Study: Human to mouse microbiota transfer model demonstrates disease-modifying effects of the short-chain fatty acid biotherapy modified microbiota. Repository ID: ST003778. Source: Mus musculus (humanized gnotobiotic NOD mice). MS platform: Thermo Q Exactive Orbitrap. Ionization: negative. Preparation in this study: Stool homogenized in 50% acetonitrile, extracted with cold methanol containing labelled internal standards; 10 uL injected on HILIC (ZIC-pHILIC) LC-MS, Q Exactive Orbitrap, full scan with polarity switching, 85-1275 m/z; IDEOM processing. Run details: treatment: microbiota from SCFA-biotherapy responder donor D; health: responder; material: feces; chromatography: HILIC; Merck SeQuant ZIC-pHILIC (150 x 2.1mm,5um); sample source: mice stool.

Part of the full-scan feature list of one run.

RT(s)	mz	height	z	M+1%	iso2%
360	150.0559	2.7e5	-	-	-
360	415.1828	2.6e5	-	-	-
361	310.0924	7.1e5	-	-	-
361	158.0822	5.5e5	-	-	-
361	213.0768	5.4e5	-	-	-
361	112.9775	4.6e5	-	-	-
361	353.0489	4.5e5	-	-	-
361	335.1255	4.1e5	-	-	-
361	252.1354	3.9e5	-	-	-
361	338.1240	3.5e5	-	-	-
361	272.1614	2.9e5	-	-	-
361	245.1142	2.7e5	-	-	-
362	245.0668	8.2e5	-	-	-
362	217.0718	7.2e5	-	-	-
362	211.0611	4.8e5	-	-	-
362	167.0349	4.7e5	-	-	-
362	288.1556	4.2e5	-	-	-
362	180.0665	3.9e5	-	-	-
362	255.0179	3.5e5	-	-	-
362	259.1553	3.2e5	-	-	-
362	247.0823	2.9e5	-	-	-
362	205.0714	2.9e5	-	-	-
363	271.0500	8.3e5	-	-	-
363	217.1081	6.4e5	-	-	-
363	173.0454	4.1e5	-	-	-
363	113.0002	3.8e5	-	-	-
363	162.8939	2.5e5	-	-	-
363	343.1026	5.2e5	-	-	-
363	102.0640	3.6e5	-	-	-
363	170.0822	3.3e5	-	-	-
363	380.1343	3.3e5	-	-	-
363	269.0063	2.9e5	-	-	-
364	268.0336	3.4e5	-	-	-
364	143.0349	2.9e5	-	-	-
365	144.0453	4.9e5	-	-	-
365	112.9713	3.1e5	-	-	-
365	189.0308	2.8e5	-	-	-
366	242.0666	4.0e5	-	-	-
366	188.0352	4.0e5	-	-	-
367	121.0294	1.5e6	-	-	-
367	123.0451	4.0e5	-	-	-
367	274.1296	2.6e5	-	-	-
368	332.0418	2.5e5	-	-	-
369	267.0299	1.5e6	-	-	-
369	269.0219	3.7e5	-	-	-
370	315.1238	2.2e6	1	22	-
371	91.0219	3.2e5	-	-	-
373	137.0607	2.9e5	-	-	-
373	149.0278	7.7e5	-	-	-
373	389.1238	4.7e5	-	-	-
382	100.9855	2.3e6	-	-	-
384	244.1175	2.6e5	-	-	-
388	297.1186	8.4e5	-	-	-
388	594.2408	6.7e5	1	37	-
388	256.0650	4.2e5	-	-	-
388	116.0716	3.9e5	-	-	-
388	345.2281	2.7e5	-	-	-
389	293.1509	7.4e5	-	-	-
389	269.1027	3.0e5	-	-	-
389	353.1717	2.7e5	-	-	-
389	310.1421	2.6e5	-	-	-
390	258.1563	5.4e5	-	-	-
391	361.2228	7.3e5	-	-	-
391	297.6164	4.2e5	-	-	-
391	106.0410	3.2e5	-	-	-
391	227.1397	2.6e5	-	-	-
391	319.0746	2.5e5	-	-	-
393	282.0617	5.9e5	-	-	-
393	347.1355	4.0e5	-	-	-
393	304.1341	2.9e5	-	-	-
394	144.9753	1.1e6	-	-	-
394	87.0450	9.3e5	-	-	-
399	166.9573	3.5e5	-	-	-
402	87.0450	1.2e6	-	-	-
402	176.0386	2.9e5	-	-	-
404	288.0879	3.1e5	-	-	-
406	189.0403	4.1e5	-	-	-
406	191.0019	2.5e5	-	-	-
413	108.9961	4.6e5	-	-	-
413	184.9678	3.8e5	-	-	-
416	188.9392	4.0e5	-	-	-
418	122.9675	4.1e5	-	-	-
425	106.0410	9.3e5	-	-	-
426	94.9805	1.3e6	-	-	-
428	156.0665	5.7e5	-	-	-
430	496.2683	2.5e5	-	-	-
432	217.1193	3.3e5	-	-	-
433	94.9805	1.4e6	-	-	-
437	135.9709	1.2e6	-	-	-
438	531.2989	4.5e5	-	-	-
439	311.2228	2.6e5	-	-	-
440	94.9805	1.6e6	-	-	-
440	571.2872	3.0e5	-	-	-
441	145.0515	2.4e6	-	-	-
441	163.0623	1.3e6	-	-	-
441	131.0360	1.1e6	-	-	-
441	118.0409	1.0e6	-	-	-
441	111.0563	1.0e6	-	-	-
441	147.0673	1.0e6	-	-	-
441	171.0670	9.9e5	-	-	-
